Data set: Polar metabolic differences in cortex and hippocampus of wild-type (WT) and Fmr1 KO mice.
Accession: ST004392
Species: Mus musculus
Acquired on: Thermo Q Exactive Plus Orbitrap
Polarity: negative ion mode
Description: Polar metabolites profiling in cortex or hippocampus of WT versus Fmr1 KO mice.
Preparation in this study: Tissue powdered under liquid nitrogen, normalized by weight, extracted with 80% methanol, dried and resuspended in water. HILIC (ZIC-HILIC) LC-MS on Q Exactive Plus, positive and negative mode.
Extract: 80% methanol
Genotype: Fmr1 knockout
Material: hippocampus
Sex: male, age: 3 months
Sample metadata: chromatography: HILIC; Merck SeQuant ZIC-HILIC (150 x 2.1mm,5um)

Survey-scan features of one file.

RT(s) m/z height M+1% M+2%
680 638.031 7.9e5 19 -
680 90.970 4.2e5 - -
680 464.071 1.5e5 - -
680 986.752 1.1e5 - -
680 319.013 7.4e4 - -
680 302.033 7.1e4 - -
680 560.034 2.0e5 18 -
681 882.672 3.2e5 - -
681 931.820 1.6e5 - -
681 208.534 1.6e5 - -
681 382.100 9.6e4 15 -
681 140.965 8.2e4 - -
682 318.512 2.7e5 - -
683 301.531 3.0e5 4 -
683 187.024 1.8e5 - -
683 931.766 1.6e5 - -
683 262.006 1.4e5 - -
683 159.102 6.9e4 - -
684 526.023 1.2e5 33 -
684 183.995 1.1e5 - -
684 484.050 1.1e5 22 -
684 986.400 1.1e5 - -
686 216.135 2.0e5 - -
686 254.981 9.6e4 - -
687 399.010 2.0e5 11 -
687 432.126 5.3e5 19 3
689 931.876 1.6e5 - -
689 986.871 9.8e4 - -
689 798.559 8.6e4 - -
690 922.527 2.2e5 - -
690 931.709 1.8e5 - -
690 762.124 1.3e5 - -
690 986.574 9.5e4 - -
690 698.487 7.0e4 - -
691 885.626 3.3e5 - -
691 922.443 2.9e5 - -
691 131.081 2.5e5 - -
691 917.479 7.4e4 - -
693 922.568 2.6e5 - -
693 922.485 2.4e5 - -
693 962.768 1.9e5 - -
693 851.601 1.3e5 - -
693 798.461 1.0e5 - -
694 922.652 2.1e5 - -
694 885.585 1.8e5 - -
694 931.821 1.5e5 - -
694 931.933 1.3e5 - -
694 931.986 7.4e4 - -
696 922.694 2.3e5 - -
696 885.465 1.9e5 - -
696 388.944 1.1e5 - -
697 885.825 1.1e5 - -
697 458.948 8.9e4 - -
697 376.100 8.1e4 16 -
699 422.088 4.7e5 16 4
699 164.071 7.5e4 - -
699 338.972 1.3e5 - -
699 338.967 1.3e5 - -
700 169.491 1.3e5 - -
700 679.989 1.2e5 39 -
700 360.958 8.1e4 - -
701 360.971 4.3e5 - -
701 131.035 3.0e5 - -
701 416.966 1.2e5 - -
701 272.089 1.0e5 - -
701 700.968 7.7e4 - -
702 678.985 7.1e5 - -
702 436.967 1.8e5 - -
703 496.933 7.7e4 - -
703 478.922 7.5e4 - -
704 418.955 5.3e5 8 -
704 165.040 9.1e4 - -
705 660.975 2.3e5 - -
706 241.012 2.8e5 - -
706 404.095 1.1e5 21 -
706 986.634 9.3e4 - -
706 441.471 7.6e4 34 -
707 404.131 5.5e5 16 -
707 159.984 3.3e5 - -
707 159.113 2.9e5 - -
707 201.561 7.9e4 - -
708 223.001 1.3e5 - -
709 109.039 8.1e5 - -
709 145.051 5.4e5 - -
709 148.051 4.5e5 - -
709 122.035 4.2e5 - -
709 131.035 4.1e5 - -
709 92.024 2.9e5 - -
709 133.051 2.8e5 - -
709 108.019 1.8e5 - -
709 110.035 1.8e5 - -
709 172.062 1.5e5 - -
709 160.051 1.5e5 - -
709 93.008 1.5e5 - -
709 177.077 1.5e5 - -
709 173.046 1.3e5 - -
709 194.946 1.3e5 - -
709 146.035 1.3e5 - -
709 125.034 1.3e5 - -
709 137.035 1.1e5 - -
709 138.066 9.9e4 - -
709 116.024 9.7e4 - -
709 190.073 9.5e4 - -
709 236.902 8.9e4 - -
709 184.062 8.5e4 - -
709 97.039 7.6e4 - -
709 342.960 7.1e4 - -
709 338.049 2.2e5 - -
710 390.115 2.7e5 - -
712 147.029 2.5e5 - -
713 83.024 5.5e5 - -
713 186.078 2.3e5 - -
713 107.024 1.9e5 - -
713 144.056 1.6e5 - -
713 149.046 1.4e5 - -
713 119.024 1.3e5 - -
713 154.965 1.2e5 - -
713 146.071 1.2e5 - -
713 198.078 1.2e5 - -
713 216.088 1.1e5 - -
713 164.046 1.0e5 - -
713 135.030 9.9e4 - -
713 135.055 9.8e4 - -
713 201.077 9.1e4 - -
713 133.040 8.9e4 - -
713 174.066 7.6e4 - -
715 304.061 3.4e5 13 9
716 254.991 3.5e5 10 -
716 545.951 2.9e5 - -
716 271.473 4.1e5 25 -
717 228.089 9.0e4 - -
719 463.986 1.0e5 - -
719 126.055 8.8e4 - -
719 565.934 7.1e4 - -
719 532.968 1.1e5 26 -
722 85.028 7.7e5 5 -
722 204.033 2.9e5 - -
722 641.928 1.7e5 30 -
722 74.992 1.4e5 - -
722 120.995 1.3e5 - -
722 113.023 7.6e4 - -
722 402.995 7.4e4 - -
723 248.023 2.9e5 9 -
726 145.051 4.4e5 - -
726 131.035 2.8e5 - -
726 133.040 1.0e5 - -
726 184.062 8.8e4 - -
726 89.026 8.2e4 - -
726 178.061 6.9e4 - -
728 198.078 1.0e5 - -
729 131.035 3.4e5 - -
729 89.013 7.4e4 - -
729 225.089 7.4e4 - -
730 386.033 1.1e5 10 8
730 294.029 1.1e5 - -
730 254.913 9.0e4 - -
733 132.867 7.0e4 - -
734 485.199 1.1e5 22 -
735 323.146 2.4e5 - -
735 234.913 8.9e4 - -
736 174.946 2.0e5 - -
738 400.944 1.6e5 - -
738 216.928 1.0e5 - -
744 145.051 4.4e5 - -
744 164.046 8.6e4 - -
746 189.003 1.6e5 - -
746 185.090 9.6e4 - -
747 286.057 1.3e5 13 -
748 230.151 3.6e5 - -
748 115.075 3.6e5 - -
748 132.029 2.3e5 - -
748 533.174 1.8e5 27 -
748 319.064 1.1e5 - -
748 175.043 1.1e5 - -
748 216.135 8.8e4 - -
749 131.035 3.2e5 - -
749 265.057 1.9e5 - -
749 203.088 8.1e4 - -
749 114.018 7.9e4 - -
749 313.186 7.5e4 12 -
749 178.061 7.4e4 - -
749 123.019 7.0e4 - -
752 173.046 1.2e5 - -
754 244.166 1.5e5 - -
754 146.094 7.6e4 - -
755 196.061 3.1e5 - -
755 146.045 2.4e5 - -
755 86.023 9.2e4 - -
755 111.027 8.3e4 - -
755 302.066 8.0e4 - -
755 71.012 7.3e4 - -
755 129.037 6.7e4 - -
755 358.018 8.1e4 - -
755 440.008 7.4e4 25 -
756 216.051 6.1e5 9 -
756 159.526 3.2e5 - -
756 131.035 2.0e5 - -
756 162.957 7.5e4 - -
757 342.044 6.8e5 - -
757 322.067 4.6e5 - -
758 284.041 4.7e5 15 -
758 130.050 1.4e5 - -
758 128.526 1.1e5 - -
758 447.942 7.2e4 - -
759 241.054 4.6e5 - -
759 172.061 2.6e5 - -
759 663.116 1.8e5 - -
759 320.082 1.3e5 - -
759 302.070 1.0e5 - -
759 320.078 9.9e4 - -
759 462.004 9.9e4 - -
759 323.070 7.0e4 - -
760 440.021 1.5e5 18 -
761 143.107 3.5e5 - -
761 343.048 8.8e4 - -
762 145.051 6.2e5 - -
762 116.070 3.0e5 - -
762 189.077 2.1e5 - -
762 134.071 9.0e4 - -
762 99.019 8.1e4 - -
762 302.038 7.3e4 - -
765 122.035 4.4e5 - -
765 131.035 3.8e5 - -
765 146.071 1.3e5 - -
765 146.035 1.3e5 - -
765 135.055 9.1e4 - -
767 109.039 7.3e5 - -
767 132.056 6.8e5 - -
767 83.024 5.8e5 - -
767 145.051 5.3e5 - -
767 91.029 3.8e5 - -
767 121.051 3.4e5 - -
767 136.050 3.2e5 - -
767 157.051 3.2e5 - -
767 163.062 3.2e5 - -
767 134.035 3.1e5 - -
767 133.051 2.8e5 - -
767 118.040 2.8e5 - -
767 130.040 2.8e5 - -
767 92.024 2.5e5 - -
767 105.045 2.4e5 - -
767 107.024 2.2e5 - -
767 124.050 2.1e5 - -
767 147.067 2.1e5 - -
767 150.066 2.0e5 - -
767 162.066 1.9e5 - -
767 186.078 1.9e5 - -
767 108.019 1.7e5 - -
767 187.062 1.6e5 - -
767 110.035 1.6e5 - -
767 93.008 1.5e5 - -
767 95.024 1.4e5 - -
767 177.077 1.4e5 - -
767 149.046 1.4e5 - -
767 202.073 1.4e5 - -
767 137.035 1.4e5 - -
767 198.078 1.3e5 - -
767 216.088 1.3e5 - -
767 153.066 1.1e5 - -
767 201.077 1.0e5 - -
767 116.024 9.4e4 - -
767 214.073 8.5e4 - -
767 152.045 8.4e4 - -
767 184.062 8.1e4 - -
767 174.066 8.0e4 - -
767 158.046 7.7e4 - -
767 161.082 7.2e4 - -
768 209.009 9.7e4 - -
771 131.035 3.2e5 - -
772 131.081 7.4e5 - -
775 128.034 7.0e5 - -
780 145.051 4.3e5 - -
780 131.035 3.1e5 - -
780 175.062 2.3e5 - -
780 82.040 1.7e5 - -
780 125.034 1.3e5 - -
780 133.040 1.1e5 - -
780 138.066 1.0e5 - -
780 97.039 8.6e4 - -
780 135.030 7.9e4 - -
780 166.061 7.4e4 - -
780 113.034 7.0e4 - -
782 74.992 1.3e5 - -
784 307.080 3.3e5 - -
785 128.034 6.5e5 - -
785 88.039 4.7e5 - -
785 131.035 3.3e5 - -
785 119.024 1.2e5 - -
785 210.078 8.2e4 - -
785 188.057 7.8e4 - -
787 156.077 3.4e5 - -
787 132.085 2.0e5 17 -
787 271.081 1.5e5 - -
787 308.072 1.2e5 17 -
788 175.024 4.3e5 - -
788 121.028 3.0e5 - -
788 293.063 2.2e5 - -
788 154.061 1.4e5 - -
789 521.328 1.4e5 22 4
790 369.198 3.9e5 13 -
790 195.086 2.8e5 - -
790 174.101 1.5e5 - -
790 347.216 1.4e5 15 -
790 619.305 1.1e5 26 5
790 445.193 9.2e4 - -
791 178.059 1.8e5 - -
793 213.084 8.1e4 - -
794 258.157 1.5e5 14 -
795 107.035 7.6e5 - -
795 131.034 1.7e5 - -
795 133.040 7.2e4 - -
797 132.056 4.6e5 - -
797 121.040 3.5e5 - -
797 145.051 3.1e5 - -
797 83.024 2.6e5 - -
797 147.067 1.2e5 - -
797 149.046 1.0e5 - -
797 202.073 8.9e4 - -
797 198.078 8.3e4 - -
797 201.077 7.9e4 - -
797 216.089 7.9e4 - -
797 173.046 7.6e4 - -
797 146.035 7.6e4 - -
797 119.024 7.5e4 - -
797 116.024 7.3e4 - -
797 214.073 6.8e4 - -
798 88.039 4.4e5 - -
798 143.107 3.1e5 - -
800 76.969 7.1e5 - -
806 449.105 2.6e5 20 4
807 78.958 7.6e5 - -
809 128.034 6.3e5 - -
809 88.039 5.0e5 - -
809 107.035 4.6e5 - -
809 116.070 3.1e5 - -
810 80.964 1.1e5 - -
810 234.913 9.5e4 - -
811 107.035 8.0e5 5 -
811 145.051 3.5e5 - -
811 131.035 2.6e5 - -
811 172.062 1.2e5 - -
811 173.046 9.3e4 - -
811 116.024 7.2e4 - -
814 196.975 2.5e5 - -
814 131.035 1.7e5 - -
814 133.040 8.6e4 - -
816 129.091 2.7e5 11 -
819 109.039 5.1e5 - -
819 88.039 4.3e5 - -
819 83.024 3.6e5 - -
819 121.040 3.4e5 8 -
819 122.035 2.5e5 - -
819 92.024 1.6e5 - -
819 107.024 1.3e5 - -
819 124.050 1.0e5 - -
819 107.043 9.8e4 - -
819 149.046 9.7e4 - -
819 137.035 8.7e4 - -
820 187.119 1.6e5 - -
827 123.044 1.5e5 - -
827 74.992 1.4e5 - -
829 124.006 2.9e5 - -
830 132.056 4.5e5 6 -
830 145.051 3.2e5 - -
830 122.035 2.9e5 - -
830 148.051 2.8e5 - -
830 134.035 2.3e5 - -
830 163.062 1.9e5 - -
830 92.024 1.9e5 - -
830 120.056 1.9e5 - -
830 131.035 1.9e5 - -
830 118.040 1.8e5 - -
830 130.040 1.7e5 - -
830 157.051 1.6e5 - -
830 175.062 1.5e5 - -
830 107.024 1.3e5 - -
830 150.066 1.3e5 - -
830 147.067 1.2e5 - -
830 189.077 1.0e5 - -
830 162.066 1.0e5 - -
830 95.024 1.0e5 - -
830 125.034 9.8e4 - -
830 186.078 9.7e4 - -
830 149.046 9.5e4 - -
830 93.008 9.2e4 - -
830 133.040 8.4e4 - -
830 144.056 8.4e4 - -
830 202.073 8.2e4 - -
830 119.024 8.0e4 - -
830 152.046 7.6e4 - -
830 146.035 7.0e4 - -
830 216.089 6.8e4 - -
830 164.046 6.8e4 - -
832 109.039 5.4e5 - -
832 83.024 3.7e5 - -
832 91.029 2.6e5 - -
832 136.051 2.3e5 - -
832 133.051 1.9e5 - -
832 124.050 1.3e5 - -
832 187.062 1.3e5 - -
